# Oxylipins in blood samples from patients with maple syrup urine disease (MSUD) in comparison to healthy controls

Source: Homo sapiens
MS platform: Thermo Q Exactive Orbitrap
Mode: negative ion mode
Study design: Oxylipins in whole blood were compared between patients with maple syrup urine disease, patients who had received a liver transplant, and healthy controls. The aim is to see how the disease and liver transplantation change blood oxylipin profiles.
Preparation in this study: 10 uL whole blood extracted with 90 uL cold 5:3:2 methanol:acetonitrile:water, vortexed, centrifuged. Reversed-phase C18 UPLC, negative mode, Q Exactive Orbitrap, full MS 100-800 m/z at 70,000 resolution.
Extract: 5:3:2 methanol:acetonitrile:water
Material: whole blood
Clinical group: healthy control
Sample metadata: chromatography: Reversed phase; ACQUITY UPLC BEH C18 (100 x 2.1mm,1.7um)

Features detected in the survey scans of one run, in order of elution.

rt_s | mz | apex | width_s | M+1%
292 | 257.212 | 2.1e5 | 3 | -
292 | 506.324 | 1.3e5 | 2 | -
292 | 653.302 | 1.0e5 | 3 | -
293 | 692.415 | 4.1e5 | 4 | 40
293 | 592.295 | 2.9e5 | 4 | 26
293 | 654.309 | 1.8e5 | 5 | 51
293 | 139.006 | 1.4e5 | 109 | -
293 | 588.332 | 1.0e5 | 6 | -
293 | 495.747 | 2.3e5 | 5 | 61
293 | 557.320 | 1.9e5 | 4 | 39
293 | 692.996 | 1.5e5 | 34 | 51
293 | 345.243 | 1.2e5 | 3 | -
293 | 131.914 | 9.8e4 | 107 | -
293 | 224.069 | 9.8e4 | 4 | -
293 | 518.288 | 9.6e4 | 3 | -
293 | 233.154 | 9.2e4 | 3 | -
294 | 135.084 | 2.7e5 | 4 | -
294 | 636.388 | 1.9e5 | 8 | 33
294 | 369.301 | 1.1e5 | 3 | -
294 | 552.295 | 2.9e5 | 4 | 29
295 | 571.289 | 8.1e5 | 3 | 30
295 | 460.284 | 5.0e5 | 3 | 28
295 | 239.165 | 3.7e5 | 2 | 12
295 | 271.228 | 2.9e5 | 2 | -
295 | 584.356 | 2.4e5 | 5 | -
295 | 580.326 | 1.8e5 | 2 | 17
295 | 612.260 | 1.8e5 | 5 | 39
295 | 204.940 | 1.6e5 | 111 | -
295 | 644.358 | 1.4e5 | 4 | 29
295 | 590.347 | 1.4e5 | 4 | -
295 | 743.413 | 1.3e5 | 3 | 55
295 | 333.211 | 1.2e5 | 3 | -
295 | 389.270 | 9.4e4 | 14 | -
295 | 367.216 | 3.2e5 | 3 | 22
295 | 648.351 | 1.5e5 | 6 | 43
295 | 635.377 | 1.2e5 | 11 | -
295 | 422.268 | 4.9e5 | 2 | 24
295 | 656.378 | 3.0e5 | 7 | 36
295 | 572.337 | 1.7e5 | 6 | 32
295 | 676.306 | 1.6e5 | 4 | 36
295 | 718.430 | 1.3e5 | 5 | 48
295 | 670.290 | 9.9e4 | 3 | -
296 | 476.278 | 4.6e5 | 3 | 27
296 | 609.322 | 3.9e5 | 6 | -
296 | 552.331 | 9.8e4 | 2 | -
296 | 621.305 | 2.1e5 | 3 | 33
296 | 299.259 | 6.6e5 | 3 | 18
296 | 269.212 | 5.3e5 | 3 | 21
296 | 640.374 | 1.8e5 | 6 | -
296 | 536.299 | 1.7e5 | 4 | 43
296 | 668.415 | 1.5e5 | 3 | 37
296 | 319.228 | 1.5e5 | 3 | 27
297 | 698.425 | 4.2e5 | 4 | 35
297 | 546.283 | 3.4e5 | 5 | 24
297 | 592.310 | 2.7e5 | 2 | -
297 | 434.268 | 2.7e5 | 4 | -
297 | 685.321 | 2.6e5 | 3 | 32
297 | 652.383 | 2.6e5 | 4 | 47
297 | 158.977 | 2.2e5 | 30 | -
297 | 570.284 | 2.1e5 | 3 | -
297 | 249.186 | 1.6e5 | 3 | 21
297 | 535.310 | 1.6e5 | 3 | -
297 | 734.424 | 1.5e5 | 4 | 36
297 | 662.403 | 9.2e4 | 3 | -
297 | 690.399 | 5.8e5 | 3 | 47
297 | 706.430 | 2.1e5 | 3 | 42
297 | 720.446 | 1.6e5 | 3 | 44
297 | 424.284 | 1.3e5 | 2 | -
297 | 372.258 | 9.9e4 | 2 | -
297 | 393.172 | 9.0e4 | 3 | -
297 | 411.242 | 2.2e5 | 3 | 25
298 | 323.259 | 3.7e5 | 3 | 24
298 | 455.268 | 1.3e5 | 3 | -
298 | 445.297 | 1.2e5 | 3 | -
298 | 433.236 | 7.0e5 | 3 | 25
298 | 100.932 | 4.9e5 | 27 | -
298 | 281.248 | 2.3e5 | 3 | -
298 | 778.471 | 1.6e5 | 2 | 49
298 | 588.254 | 1.3e5 | 4 | 28
298 | 594.342 | 6.0e5 | 3 | 36
298 | 616.362 | 5.6e5 | 3 | 34
298 | 552.204 | 1.6e5 | 3 | 34
298 | 669.297 | 1.3e5 | 3 | 33
298 | 353.270 | 1.1e5 | 8 | -
298 | 321.220 | 1.0e5 | 3 | -
298 | 582.237 | 9.4e4 | 3 | -
298 | 550.255 | 9.3e4 | 4 | -
299 | 341.270 | 2.5e5 | 5 | 25
299 | 113.070 | 2.1e5 | 3 | -
299 | 666.363 | 1.4e5 | 6 | 30
299 | 618.311 | 9.4e4 | 3 | 40
299 | 556.317 | 8.0e5 | 3 | 27
299 | 592.327 | 7.2e5 | 3 | 31
299 | 506.324 | 7.0e5 | 3 | 25
299 | 664.384 | 3.9e5 | 7 | 35
299 | 748.386 | 2.6e5 | 3 | 42
299 | 716.358 | 2.2e5 | 3 | 40
299 | 489.359 | 1.5e5 | 6 | 26
299 | 620.321 | 1.3e5 | 4 | -
299 | 578.310 | 1.2e5 | 4 | -
299 | 491.374 | 1.2e5 | 11 | 37
299 | 606.341 | 2.7e5 | 8 | 30
300 | 682.430 | 3.9e5 | 3 | 35
300 | 610.373 | 1.6e5 | 8 | 36
300 | 299.202 | 1.0e5 | 3 | -
300 | 634.334 | 4.9e5 | 4 | 31
300 | 517.390 | 3.9e5 | 3 | 31
300 | 592.361 | 1.8e5 | 3 | 36
300 | 365.270 | 2.5e5 | 3 | 22
300 | 483.252 | 1.2e5 | 4 | -
300 | 682.390 | 1.0e5 | 8 | -
300 | 568.326 | 9.5e4 | 7 | -
301 | 275.202 | 1.4e5 | 2 | -
301 | 480.311 | 2.5e5 | 2 | -
302 | 716.414 | 4.4e5 | 3 | 43
302 | 634.373 | 2.8e5 | 14 | -
302 | 403.195 | 2.5e5 | 7 | 25
302 | 668.378 | 1.8e5 | 3 | 34
302 | 518.250 | 1.6e5 | 3 | 27
302 | 409.236 | 1.3e5 | 3 | -
302 | 529.730 | 1.1e5 | 4 | 53
302 | 492.219 | 5.3e5 | 4 | 53
302 | 608.357 | 4.5e5 | 2 | 30
302 | 174.955 | 4.0e5 | 24 | -
302 | 594.305 | 2.5e5 | 5 | 38
302 | 485.212 | 2.3e5 | 4 | 48
302 | 676.420 | 2.0e5 | 3 | 40
302 | 702.399 | 2.0e5 | 3 | 37
302 | 564.331 | 1.9e5 | 5 | -
302 | 506.233 | 1.9e5 | 3 | 56
302 | 732.408 | 1.7e5 | 2 | 31
302 | 507.369 | 1.3e5 | 4 | -
302 | 748.440 | 1.2e5 | 4 | 40
302 | 660.388 | 1.1e5 | 7 | -
302 | 372.258 | 9.6e4 | 2 | -
302 | 782.483 | 9.2e4 | 3 | 43
302 | 299.259 | 3.1e5 | 3 | 18
302 | 483.369 | 2.8e5 | 7 | -
302 | 479.335 | 2.3e5 | 4 | 31
302 | 620.357 | 1.8e5 | 6 | 39
302 | 639.277 | 1.2e5 | 2 | -
302 | 477.214 | 9.8e4 | 7 | -
303 | 480.274 | 3.1e5 | 3 | 26
303 | 618.325 | 1.9e5 | 2 | -
303 | 653.302 | 1.3e5 | 3 | -
303 | 596.297 | 2.7e5 | 2 | -
303 | 491.211 | 9.8e4 | 4 | 75
304 | 576.331 | 6.5e5 | 4 | 27
304 | 669.326 | 5.4e5 | 4 | 34
304 | 584.357 | 1.3e5 | 3 | 33
304 | 687.336 | 1.2e5 | 3 | 42
304 | 729.384 | 1.0e5 | 3 | 48
304 | 514.725 | 1.0e5 | 3 | 56
304 | 281.248 | 4.4e5 | 3 | 20
304 | 494.289 | 1.9e5 | 3 | 27
304 | 614.269 | 1.5e5 | 3 | 30
304 | 119.574 | 1.4e5 | 2 | -
304 | 505.226 | 1.3e5 | 5 | 72
304 | 540.296 | 1.2e5 | 3 | -
304 | 576.268 | 1.2e5 | 3 | -
304 | 578.219 | 1.1e5 | 3 | 39
304 | 557.290 | 1.0e5 | 3 | 52
304 | 484.373 | 9.7e4 | 7 | -
305 | 669.297 | 1.6e5 | 4 | 35
305 | 441.359 | 3.1e5 | 3 | 28
305 | 536.299 | 1.9e5 | 4 | 31
305 | 457.354 | 4.1e5 | 3 | 27
305 | 594.378 | 2.9e5 | 3 | 35
305 | 704.415 | 2.4e5 | 3 | 38
305 | 698.426 | 1.5e5 | 4 | -
305 | 706.393 | 1.3e5 | 7 | -
305 | 748.402 | 1.0e5 | 4 | -
306 | 362.237 | 1.1e5 | 4 | -
306 | 295.228 | 2.4e5 | 3 | 22
306 | 514.307 | 1.1e5 | 3 | -
306 | 592.362 | 7.3e5 | 3 | 32
306 | 671.268 | 7.0e5 | 2 | 33
306 | 257.212 | 4.9e5 | 3 | 16
306 | 648.388 | 4.1e5 | 3 | 35
306 | 464.314 | 2.5e5 | 3 | 40
306 | 690.435 | 1.6e5 | 6 | 43
306 | 740.472 | 1.6e5 | 4 | 43
306 | 189.007 | 1.3e5 | 22 | -
306 | 215.165 | 1.2e5 | 3 | -
307 | 293.212 | 5.5e5 | 4 | 23
307 | 465.359 | 3.1e5 | 4 | 33
307 | 789.339 | 2.4e5 | 2 | 50
307 | 544.266 | 2.2e5 | 3 | 26
307 | 636.316 | 2.2e5 | 4 | 37
307 | 628.362 | 1.4e5 | 4 | 39
307 | 435.252 | 1.3e5 | 3 | -
307 | 512.235 | 1.2e5 | 4 | 51
307 | 519.406 | 1.1e5 | 3 | 34
307 | 795.274 | 9.2e4 | 3 | 52
307 | 431.317 | 2.0e5 | 3 | 37
308 | 496.305 | 1.0e5 | 3 | -
308 | 213.185 | 3.3e5 | 3 | 14
308 | 477.322 | 3.0e5 | 3 | -
309 | 466.330 | 5.9e5 | 3 | 26
309 | 506.289 | 5.0e5 | 4 | 24
309 | 594.340 | 4.0e5 | 3 | 26
309 | 485.385 | 3.1e5 | 2 | 29
309 | 622.335 | 2.9e5 | 4 | 30
309 | 516.323 | 2.8e5 | 2 | 23
309 | 602.347 | 2.0e5 | 8 | 34
309 | 695.341 | 2.0e5 | 4 | 33
309 | 632.357 | 1.6e5 | 10 | 44
309 | 183.012 | 1.5e5 | 6 | -
309 | 708.409 | 1.4e5 | 4 | 41
309 | 711.337 | 1.4e5 | 5 | -
309 | 451.344 | 1.4e5 | 10 | -
309 | 741.383 | 9.9e4 | 4 | 52
309 | 738.456 | 9.8e4 | 8 | -
309 | 509.288 | 9.0e4 | 4 | -
309 | 483.273 | 2.9e5 | 3 | 28
309 | 620.393 | 1.4e5 | 3 | 36
309 | 467.298 | 1.2e5 | 4 | -
309 | 407.187 | 1.1e5 | 5 | -
309 | 251.202 | 1.9e5 | 3 | 20
309 | 426.230 | 1.1e5 | 3 | -
310 | 112.984 | 7.9e5 | 40 | -
310 | 512.336 | 3.5e5 | 3 | 30
310 | 299.259 | 1.3e5 | 3 | -
310 | 328.232 | 1.1e5 | 6 | 36
310 | 466.294 | 5.3e5 | 4 | -
310 | 706.430 | 3.9e5 | 3 | 36
310 | 624.389 | 3.1e5 | 5 | 30
310 | 523.268 | 2.4e5 | 3 | 26
310 | 697.357 | 1.7e5 | 3 | 32
310 | 552.331 | 1.5e5 | 3 | 35
310 | 544.318 | 1.0e5 | 3 | -
310 | 534.320 | 4.5e5 | 5 | 27
310 | 604.362 | 3.0e5 | 8 | 33
310 | 550.352 | 2.7e5 | 3 | 34
310 | 703.503 | 2.4e5 | 3 | 39
310 | 520.304 | 1.7e5 | 4 | 33
310 | 618.341 | 1.7e5 | 5 | 36
310 | 578.311 | 1.6e5 | 4 | -
310 | 355.285 | 1.5e5 | 3 | -
310 | 616.362 | 1.1e5 | 4 | -
311 | 535.401 | 1.9e5 | 14 | 36
312 | 437.327 | 4.0e5 | 3 | 29
312 | 504.310 | 3.3e5 | 4 | 30
312 | 762.418 | 1.5e5 | 5 | 39
312 | 307.195 | 7.5e5 | 3 | 16
312 | 754.488 | 2.8e5 | 4 | -
312 | 712.442 | 2.5e5 | 4 | -
312 | 342.265 | 1.6e5 | 3 | -
312 | 684.403 | 1.3e5 | 4 | 39
312 | 708.445 | 1.2e5 | 4 | 34
313 | 572.259 | 1.0e5 | 3 | -
313 | 381.232 | 6.3e5 | 3 | 20
313 | 620.321 | 3.9e5 | 5 | 39
313 | 489.359 | 3.3e5 | 9 | 39
313 | 740.436 | 2.9e5 | 3 | 41
313 | 620.356 | 2.2e5 | 4 | 39
313 | 469.354 | 2.1e5 | 2 | 23
313 | 650.404 | 2.0e5 | 8 | 40
313 | 407.284 | 1.6e5 | 4 | 34
313 | 492.345 | 1.6e5 | 3 | 38
313 | 365.237 | 1.5e5 | 4 | -
313 | 509.385 | 1.4e5 | 7 | 38
313 | 730.431 | 1.3e5 | 4 | -
313 | 755.492 | 1.2e5 | 4 | -
313 | 540.295 | 1.2e5 | 3 | -
313 | 542.339 | 1.1e5 | 3 | -
313 | 388.253 | 1.1e5 | 3 | -
313 | 572.337 | 9.6e4 | 4 | -
313 | 532.305 | 2.4e5 | 3 | 26
313 | 515.374 | 1.3e5 | 4 | 35
313 | 692.451 | 1.1e5 | 3 | -
313 | 507.369 | 9.5e4 | 5 | 33
314 | 283.228 | 9.8e4 | 5 | -
314 | 628.362 | 1.8e5 | 3 | 31
314 | 722.425 | 2.9e5 | 4 | 39
314 | 586.352 | 9.1e4 | 3 | -
315 | 449.327 | 3.9e5 | 4 | 33
315 | 509.289 | 5.3e5 | 3 | -
315 | 425.258 | 3.9e5 | 3 | 22
315 | 281.212 | 3.3e5 | 4 | 18
315 | 556.305 | 3.2e5 | 3 | -
315 | 618.378 | 2.7e5 | 4 | 30
315 | 548.300 | 2.7e5 | 3 | 26
315 | 580.362 | 1.6e5 | 4 | 33
315 | 678.399 | 1.6e5 | 3 | 48
315 | 666.399 | 1.5e5 | 3 | 39
315 | 513.310 | 1.4e5 | 3 | -
315 | 772.405 | 1.1e5 | 4 | 33
315 | 735.530 | 1.1e5 | 2 | 49
315 | 559.305 | 9.1e4 | 3 | -
315 | 692.415 | 4.5e5 | 3 | 39
315 | 720.446 | 2.7e5 | 5 | 42
315 | 469.284 | 2.0e5 | 3 | 26
315 | 770.498 | 1.4e5 | 5 | 48
315 | 551.300 | 9.7e4 | 3 | -
315 | 493.258 | 9.2e4 | 4 | -
316 | 384.258 | 4.7e5 | 4 | -
316 | 415.264 | 4.6e5 | 4 | 23
316 | 732.446 | 3.8e5 | 3 | 47
316 | 752.399 | 2.4e5 | 4 | 45
316 | 762.384 | 1.0e5 | 6 | 36
316 | 482.289 | 2.9e5 | 3 | 27
316 | 590.347 | 1.6e5 | 4 | 33
316 | 477.224 | 1.4e5 | 3 | 30
316 | 152.995 | 1.3e5 | 4 | -
316 | 239.059 | 1.1e5 | 3 | -
317 | 485.385 | 1.8e5 | 3 | 31
317 | 592.326 | 1.4e5 | 4 | 27
317 | 538.352 | 1.0e5 | 4 | -
317 | 652.420 | 9.8e4 | 6 | -
317 | 722.461 | 1.5e5 | 4 | 44
317 | 482.325 | 1.3e5 | 3 | -
317 | 662.332 | 1.1e5 | 11 | -
317 | 520.304 | 5.6e5 | 3 | 30
317 | 507.273 | 4.4e5 | 3 | 27
317 | 560.336 | 1.9e5 | 6 | 34
317 | 530.287 | 1.7e5 | 3 | 32
318 | 606.378 | 7.8e5 | 4 | 31
318 | 297.244 | 6.4e5 | 4 | 18
318 | 391.286 | 4.1e5 | 3 | 22
318 | 632.394 | 2.7e5 | 8 | 36
318 | 664.384 | 1.9e5 | 4 | 39
318 | 606.343 | 1.3e5 | 3 | 36
318 | 557.309 | 1.2e5 | 5 | -
318 | 562.352 | 6.8e5 | 3 | 31
318 | 648.352 | 1.7e5 | 10 | -
318 | 385.261 | 1.7e5 | 5 | -
318 | 299.259 | 1.7e5 | 3 | 21
318 | 760.441 | 1.4e5 | 4 | 45
318 | 393.301 | 1.4e5 | 6 | -
318 | 776.399 | 1.1e5 | 12 | 44
318 | 510.284 | 7.4e5 | 3 | 28
319 | 508.341 | 1.6e5 | 3 | -
319 | 381.338 | 9.3e4 | 3 | -
319 | 636.351 | 2.1e5 | 3 | 29
319 | 558.333 | 1.8e5 | 3 | 31
319 | 565.315 | 1.4e5 | 3 | -
320 | 717.519 | 7.8e5 | 3 | 43
320 | 650.368 | 2.7e5 | 8 | 37
320 | 585.305 | 2.5e5 | 3 | 38
320 | 736.369 | 2.1e5 | 5 | 34
320 | 736.441 | 1.6e5 | 3 | 40
320 | 511.401 | 1.4e5 | 4 | 32
320 | 530.325 | 1.4e5 | 3 | 32
320 | 774.529 | 1.3e5 | 3 | 49
320 | 738.384 | 1.3e5 | 10 | 38
320 | 725.387 | 1.2e5 | 3 | 59
320 | 712.368 | 1.2e5 | 6 | 37
320 | 490.294 | 1.1e5 | 3 | 27
321 | 754.451 | 3.3e5 | 3 | 47
321 | 485.268 | 2.6e5 | 3 | 23
321 | 622.373 | 2.5e5 | 3 | 33
321 | 744.448 | 2.1e5 | 3 | 36
321 | 732.374 | 1.2e5 | 8 | 42
321 | 706.358 | 1.2e5 | 6 | 28
321 | 602.348 | 9.2e4 | 8 | -
322 | 724.404 | 2.6e5 | 3 | 28
322 | 512.336 | 2.3e5 | 3 | 32
322 | 750.384 | 2.1e5 | 6 | 41
322 | 610.373 | 2.0e5 | 3 | 32
322 | 790.416 | 1.6e5 | 5 | 40
322 | 692.343 | 9.9e4 | 4 | -
322 | 710.353 | 9.0e4 | 5 | -
323 | 588.367 | 1.8e5 | 5 | 37
323 | 594.378 | 9.0e4 | 3 | -
323 | 450.299 | 6.1e5 | 4 | 24
323 | 772.403 | 2.8e5 | 4 | 35
323 | 682.358 | 2.6e5 | 3 | 32
323 | 652.383 | 2.1e5 | 5 | 33
323 | 598.290 | 2.1e5 | 6 | 57
323 | 746.462 | 1.8e5 | 3 | 39
323 | 778.415 | 1.6e5 | 6 | 44
323 | 620.357 | 1.6e5 | 5 | -
323 | 724.441 | 1.4e5 | 3 | 43
323 | 431.317 | 1.2e5 | 5 | 25
323 | 597.784 | 9.5e4 | 6 | -
323 | 790.524 | 4.3e5 | 6 | 50
323 | 535.305 | 3.1e5 | 3 | 37
323 | 489.359 | 1.7e5 | 3 | 36
324 | 764.508 | 8.4e5 | 5 | 42
324 | 579.330 | 5.4e5 | 3 | 38
324 | 680.342 | 5.2e5 | 3 | 33
324 | 590.383 | 4.8e5 | 3 | 30
324 | 771.394 | 3.9e5 | 3 | -
324 | 746.389 | 3.0e5 | 10 | 38
324 | 720.374 | 2.8e5 | 10 | 36
324 | 708.373 | 2.4e5 | 8 | 43
324 | 760.405 | 2.2e5 | 4 | 44
324 | 443.317 | 1.8e5 | 4 | 29
324 | 313.239 | 1.8e5 | 6 | -
324 | 483.369 | 1.8e5 | 3 | 27
324 | 676.383 | 1.8e5 | 8 | 38
324 | 597.282 | 1.8e5 | 5 | -
324 | 668.342 | 1.7e5 | 3 | 39
324 | 488.315 | 1.6e5 | 3 | -
324 | 684.410 | 1.4e5 | 3 | 32
324 | 664.420 | 1.4e5 | 3 | 50
324 | 764.399 | 1.2e5 | 6 | -
324 | 452.315 | 1.0e5 | 3 | -
324 | 780.430 | 9.8e4 | 7 | -
